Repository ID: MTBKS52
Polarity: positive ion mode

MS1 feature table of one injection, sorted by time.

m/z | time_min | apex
159.964 | 0.05 | 1.0e1
115.964 | 0.10 | 1.2e1
156.964 | 0.12 | 1.1e1
186.953 | 0.16 | 2.4e1
113.963 | 0.19 | 5.6e1
114.972 | 0.20 | 1.3e1
146.934 | 0.23 | 1.0e1
182.961 | 0.24 | 1.2e1
186.957 | 0.26 | 2.7e1
143.958 | 0.26 | 2.6e1
143.963 | 0.30 | 1.9e1
117.936 | 0.36 | 3.0e1
139.962 | 0.36 | 1.1e1
113.963 | 0.39 | 4.7e1
112.962 | 0.41 | 1.1e1
258.884 | 0.41 | 1.2e1
135.945 | 0.46 | 1.2e1
130.966 | 0.48 | 4.6e1
117.933 | 0.48 | 2.6e1
118.946 | 0.48 | 1.4e1
186.955 | 0.49 | 2.1e1
107.950 | 0.50 | 1.5e1
145.935 | 0.52 | 2.7e1
143.960 | 0.55 | 2.1e1
145.930 | 0.56 | 2.4e1
118.938 | 0.56 | 1.1e1
143.955 | 0.58 | 2.6e1
142.965 | 0.62 | 1.0e1
107.954 | 0.64 | 1.2e1
146.164 | 0.68 | 3.3e1
123.043 | 0.69 | 2.7e1
871.814 | 0.69 | 1.3e1
444.839 | 0.70 | 7.1e1
643.858 | 0.70 | 6.9e1
412.920 | 0.70 | 5.9e1
524.899 | 0.70 | 5.0e1
702.784 | 0.70 | 4.4e1
241.997 | 0.70 | 3.4e1
116.988 | 0.70 | 3.2e1
263.937 | 0.70 | 2.8e1
152.037 | 0.70 | 2.6e1
497.914 | 0.70 | 1.9e1
170.067 | 0.70 | 1.4e1
270.947 | 0.71 | 6.1e1
215.915 | 0.71 | 5.9e1
441.873 | 0.71 | 5.8e1
300.905 | 0.71 | 5.5e1
244.873 | 0.71 | 4.6e1
525.904 | 0.71 | 4.2e1
132.998 | 0.71 | 3.3e1
115.988 | 0.71 | 3.2e1
105.004 | 0.71 | 3.1e1
145.938 | 0.71 | 3.0e1
498.903 | 0.71 | 2.5e1
681.827 | 0.71 | 1.3e1
336.915 | 0.72 | 1.5e1
141.959 | 0.73 | 6.8e1
149.952 | 0.73 | 2.5e1
482.860 | 0.73 | 1.7e1
102.055 | 0.75 | 3.7e1
1066.538 | 0.77 | 6.7e1
664.723 | 0.77 | 5.2e1
428.821 | 0.78 | 7.2e1
1034.540 | 0.78 | 6.4e1
1048.523 | 0.78 | 4.8e1
1520.324 | 0.78 | 4.3e1
1342.404 | 0.78 | 4.2e1
1418.386 | 0.78 | 3.6e1
766.667 | 0.78 | 3.2e1
1169.493 | 0.78 | 3.2e1
342.861 | 0.78 | 3.1e1
462.768 | 0.79 | 7.3e1
950.559 | 0.79 | 6.0e1
1018.540 | 0.79 | 5.7e1
1072.509 | 0.79 | 5.0e1
1250.454 | 0.79 | 4.7e1
850.615 | 0.79 | 3.4e1
1085.519 | 0.79 | 3.2e1
1090.509 | 0.79 | 6.0e1
1065.527 | 0.79 | 4.6e1
922.583 | 0.79 | 3.7e1
176.890 | 0.83 | 2.5e1
186.015 | 0.85 | 6.3e1
131.055 | 0.85 | 5.0e1
120.064 | 0.85 | 4.4e1
169.057 | 0.86 | 2.1e1
202.952 | 0.86 | 1.7e1
328.999 | 0.87 | 1.2e1
118.087 | 0.88 | 6.3e1
114.970 | 0.89 | 1.4e1
130.967 | 0.89 | 1.4e1
457.111 | 0.90 | 5.1e1
161.092 | 0.92 | 4.7e1
503.205 | 0.93 | 5.3e1
708.210 | 0.94 | 5.2e1
109.028 | 0.94 | 5.0e1
441.105 | 0.94 | 4.9e1
1189.423 | 0.94 | 4.5e1
123.053 | 0.94 | 3.3e1
706.179 | 0.95 | 6.4e1
1032.291 | 0.95 | 5.1e1
448.165 | 0.95 | 4.4e1
561.210 | 0.95 | 4.3e1
364.068 | 0.96 | 4.3e1
265.015 | 0.96 | 4.2e1
134.044 | 0.96 | 4.0e1
618.238 | 0.96 | 3.8e1
456.044 | 0.96 | 1.7e1
275.995 | 0.96 | 6.8e1
475.176 | 0.96 | 5.7e1
837.137 | 0.96 | 5.6e1
264.025 | 0.96 | 4.2e1
777.130 | 0.96 | 3.7e1
397.031 | 0.96 | 3.4e1
577.100 | 0.96 | 3.2e1
836.110 | 0.97 | 4.2e1
495.013 | 0.98 | 3.7e1
776.113 | 0.98 | 3.6e1
797.118 | 0.98 | 3.2e1
531.068 | 0.99 | 3.7e1
530.056 | 0.99 | 2.3e1
454.997 | 0.99 | 2.0e1
362.999 | 0.99 | 1.8e1
157.011 | 1.00 | 4.0e1
321.961 | 1.00 | 2.9e1
434.005 | 1.01 | 1.3e1
138.054 | 1.01 | 2.3e1
396.032 | 1.02 | 4.8e1
157.012 | 1.02 | 4.1e1
264.012 | 1.05 | 2.4e1
134.046 | 1.05 | 1.2e1
128.949 | 1.06 | 1.3e1
141.957 | 1.07 | 2.1e1
229.968 | 1.08 | 2.3e1
105.106 | 1.08 | 1.1e1
543.129 | 1.09 | 2.2e1
205.955 | 1.10 | 3.3e1
397.030 | 1.10 | 1.4e1
322.966 | 1.11 | 4.4e1
159.944 | 1.11 | 1.5e1
133.057 | 1.12 | 2.4e1
334.970 | 1.13 | 2.8e1
451.049 | 1.13 | 1.3e1
393.981 | 1.14 | 1.8e1
130.051 | 1.15 | 3.6e1
276.119 | 1.17 | 6.7e1
158.962 | 1.17 | 2.7e1
133.059 | 1.17 | 1.7e1
261.047 | 1.17 | 1.6e1
115.039 | 1.18 | 2.1e1
130.048 | 1.20 | 3.1e1
113.962 | 1.20 | 2.9e1
129.022 | 1.21 | 1.1e1
114.970 | 1.22 | 1.3e1
127.041 | 1.23 | 1.8e1
143.954 | 1.23 | 1.5e1
130.050 | 1.24 | 3.3e1
130.966 | 1.24 | 2.3e1
141.960 | 1.26 | 5.3e1
158.959 | 1.26 | 4.0e1
365.103 | 1.26 | 2.6e1
247.040 | 1.27 | 3.1e1
152.056 | 1.27 | 2.3e1
101.025 | 1.29 | 2.1e1
217.944 | 1.29 | 1.2e1
145.964 | 1.29 | 2.5e1
169.987 | 1.29 | 1.9e1
133.053 | 1.30 | 1.7e1
203.054 | 1.30 | 1.3e1
364.068 | 1.32 | 5.0e1
128.946 | 1.33 | 2.1e1
117.939 | 1.33 | 1.6e1
185.008 | 1.34 | 4.2e1
381.079 | 1.35 | 3.5e1
143.035 | 1.36 | 2.6e1
229.155 | 1.36 | 1.0e1
169.013 | 1.37 | 7.0e1
127.033 | 1.37 | 1.6e1
242.990 | 1.38 | 5.0e1
128.950 | 1.38 | 3.3e1
465.962 | 1.39 | 1.9e1
158.960 | 1.40 | 3.6e1
114.970 | 1.40 | 1.0e1
128.953 | 1.43 | 2.4e1
259.959 | 1.43 | 1.2e1
104.051 | 1.44 | 2.4e1
381.080 | 1.45 | 2.5e1
664.112 | 1.47 | 6.2e1
524.051 | 1.47 | 3.8e1
308.087 | 1.47 | 1.7e1
405.982 | 1.48 | 5.6e1
123.054 | 1.48 | 3.2e1
228.049 | 1.49 | 3.8e1
643.170 | 1.49 | 1.4e1
187.023 | 1.50 | 1.7e1
157.012 | 1.51 | 6.9e1
175.023 | 1.51 | 4.6e1
140.008 | 1.51 | 1.4e1
193.032 | 1.51 | 1.3e1
111.007 | 1.51 | 6.0e1
147.027 | 1.51 | 4.4e1
394.979 | 1.51 | 4.2e1
130.045 | 1.52 | 2.5e1
229.157 | 1.53 | 4.8e1
348.067 | 1.53 | 2.8e1
346.121 | 1.53 | 2.0e1
188.090 | 1.54 | 1.9e1
128.955 | 1.56 | 2.8e1
113.966 | 1.57 | 3.1e1
332.139 | 1.57 | 1.1e1
256.123 | 1.59 | 3.2e1
169.008 | 1.60 | 1.2e1
130.049 | 1.61 | 4.8e1
121.069 | 1.67 | 1.8e1
186.952 | 1.68 | 1.5e1
246.136 | 1.68 | 1.2e1
113.963 | 1.69 | 2.6e1
141.958 | 1.70 | 5.7e1
130.968 | 1.70 | 3.3e1
124.045 | 1.70 | 2.1e1
117.934 | 1.70 | 1.3e1
128.951 | 1.71 | 2.9e1
643.163 | 1.72 | 2.5e1
145.926 | 1.73 | 1.7e1
143.962 | 1.74 | 2.5e1
143.956 | 1.75 | 2.0e1
127.038 | 1.75 | 1.4e1
186.951 | 1.77 | 1.4e1
117.935 | 1.79 | 2.3e1
322.579 | 1.81 | 5.0e1
330.060 | 1.82 | 5.0e1
514.124 | 1.82 | 4.6e1
385.083 | 1.82 | 2.8e1
538.123 | 1.83 | 1.8e1
172.055 | 1.83 | 1.1e1
117.941 | 1.84 | 1.4e1
229.151 | 1.86 | 4.8e1
130.049 | 1.89 | 4.9e1
217.953 | 1.89 | 4.4e1
119.047 | 1.89 | 4.3e1
615.156 | 1.89 | 4.1e1
409.084 | 1.89 | 2.1e1
269.159 | 1.89 | 5.9e1
189.955 | 1.89 | 3.8e1
213.980 | 1.89 | 3.2e1
219.135 | 1.89 | 2.9e1
298.562 | 1.89 | 2.0e1
241.152 | 1.91 | 3.5e1
158.962 | 1.93 | 6.8e1
322.079 | 1.94 | 2.3e1
159.024 | 1.94 | 1.1e1
169.014 | 1.94 | 2.3e1
128.949 | 1.97 | 3.1e1
241.157 | 1.97 | 2.2e1
128.952 | 2.01 | 3.3e1
233.141 | 2.03 | 3.3e1
186.956 | 2.03 | 2.2e1
145.923 | 2.08 | 1.1e1
130.966 | 2.10 | 5.0e1
111.015 | 2.11 | 1.2e1
186.954 | 2.12 | 2.2e1
117.940 | 2.13 | 1.2e1
268.107 | 2.14 | 2.4e1
251.109 | 2.14 | 1.0e1
112.958 | 2.15 | 1.0e1
203.134 | 2.16 | 1.4e1
117.935 | 2.16 | 1.1e1
114.968 | 2.17 | 1.5e1
422.124 | 2.17 | 1.3e1
261.146 | 2.20 | 5.4e1
568.133 | 2.22 | 5.7e1
150.056 | 2.22 | 1.5e1
145.929 | 2.22 | 1.3e1
113.964 | 2.23 | 5.7e1
130.965 | 2.23 | 4.6e1
128.951 | 2.24 | 3.5e1
113.961 | 2.25 | 3.7e1
202.957 | 2.26 | 1.1e1
164.069 | 2.27 | 2.0e1
117.935 | 2.27 | 1.5e1
130.968 | 2.27 | 4.9e1
296.121 | 2.27 | 1.9e1
156.975 | 2.29 | 1.1e1
147.075 | 2.30 | 1.1e1
115.963 | 2.33 | 1.2e1
186.956 | 2.36 | 2.6e1
117.934 | 2.37 | 1.3e1
139.023 | 2.38 | 1.2e1
158.003 | 2.40 | 1.4e1
112.960 | 2.40 | 1.3e1
130.966 | 2.41 | 5.0e1
145.934 | 2.42 | 1.9e1
114.966 | 2.43 | 1.5e1
117.931 | 2.47 | 1.1e1
187.053 | 2.47 | 1.1e1
113.963 | 2.48 | 4.3e1
215.143 | 2.49 | 1.4e1
128.949 | 2.51 | 4.5e1
116.070 | 2.51 | 1.9e1
114.075 | 2.51 | 1.0e1
111.020 | 2.52 | 1.6e1
128.953 | 2.55 | 3.8e1
131.048 | 2.56 | 4.8e1
149.061 | 2.56 | 3.4e1
103.052 | 2.56 | 2.3e1
111.018 | 2.59 | 1.9e1
117.936 | 2.59 | 1.7e1
338.105 | 2.61 | 1.3e1
145.925 | 2.62 | 1.3e1
112.963 | 2.62 | 1.1e1
114.968 | 2.65 | 1.7e1
130.967 | 2.66 | 4.3e1
157.133 | 2.66 | 1.3e1
369.994 | 2.67 | 2.7e1
281.148 | 2.68 | 6.2e1
112.958 | 2.68 | 1.4e1
158.001 | 2.70 | 1.1e1
111.981 | 2.71 | 1.4e1
304.186 | 2.71 | 1.0e1
111.015 | 2.76 | 1.6e1
404.142 | 2.77 | 2.3e1
113.963 | 2.78 | 6.4e1
143.116 | 2.79 | 1.0e1
130.967 | 2.81 | 5.8e1
111.020 | 2.82 | 2.1e1
115.964 | 2.83 | 1.1e1
203.137 | 2.86 | 6.8e1
259.043 | 2.86 | 5.0e1
231.963 | 2.86 | 1.3e1
102.093 | 2.86 | 1.1e1
141.958 | 2.87 | 4.2e1
100.506 | 2.88 | 1.1e1
111.017 | 2.89 | 2.0e1
235.141 | 2.90 | 3.6e1
145.924 | 2.92 | 1.1e1
475.168 | 2.93 | 5.2e1
243.129 | 2.93 | 3.1e1
135.102 | 2.94 | 3.4e1
320.140 | 2.95 | 1.4e1
117.934 | 2.95 | 1.1e1
111.017 | 2.97 | 2.5e1
186.958 | 2.98 | 3.4e1
143.957 | 3.00 | 1.2e1
158.003 | 3.02 | 1.4e1
112.954 | 3.02 | 1.2e1
117.933 | 3.03 | 1.2e1
130.966 | 3.04 | 5.2e1
141.956 | 3.04 | 3.9e1
261.133 | 3.04 | 1.2e1
298.092 | 3.05 | 3.8e1
217.069 | 3.06 | 2.4e1
158.010 | 3.06 | 1.1e1
253.120 | 3.10 | 2.4e1
114.969 | 3.11 | 1.8e1
115.965 | 3.12 | 1.2e1
130.967 | 3.14 | 5.0e1
111.981 | 3.15 | 1.1e1
116.071 | 3.15 | 1.2e1
186.961 | 3.19 | 3.4e1
192.066 | 3.20 | 2.2e1
112.955 | 3.22 | 1.4e1
207.067 | 3.23 | 2.0e1
307.167 | 3.24 | 6.6e1
353.089 | 3.24 | 2.9e1
158.004 | 3.26 | 1.5e1
111.020 | 3.29 | 2.5e1
112.960 | 3.31 | 1.5e1
110.017 | 3.32 | 1.1e1
112.014 | 3.34 | 1.3e1
757.211 | 3.36 | 4.5e1
117.933 | 3.37 | 1.1e1
111.018 | 3.37 | 2.9e1
115.964 | 3.37 | 1.3e1
113.964 | 3.41 | 5.4e1
145.926 | 3.42 | 1.9e1
114.970 | 3.42 | 1.2e1
158.001 | 3.45 | 1.3e1
186.958 | 3.48 | 3.1e1
128.951 | 3.53 | 5.0e1
259.111 | 3.53 | 1.6e1
117.935 | 3.55 | 1.4e1
114.966 | 3.56 | 1.5e1
347.124 | 3.57 | 4.1e1
438.185 | 3.57 | 2.7e1
114.075 | 3.59 | 1.0e1
613.138 | 3.60 | 6.6e1
1161.283 | 3.61 | 6.2e1
603.127 | 3.61 | 6.0e1
634.053 | 3.61 | 3.6e1
1214.188 | 3.61 | 3.5e1
318.035 | 3.61 | 2.3e1
1163.281 | 3.61 | 1.4e1
110.021 | 3.61 | 1.2e1
436.173 | 3.62 | 3.4e1
112.015 | 3.62 | 1.4e1
579.117 | 3.63 | 3.3e1
130.157 | 3.64 | 1.7e1
467.115 | 3.67 | 4.8e1
444.223 | 3.67 | 1.7e1
727.205 | 3.68 | 1.3e1
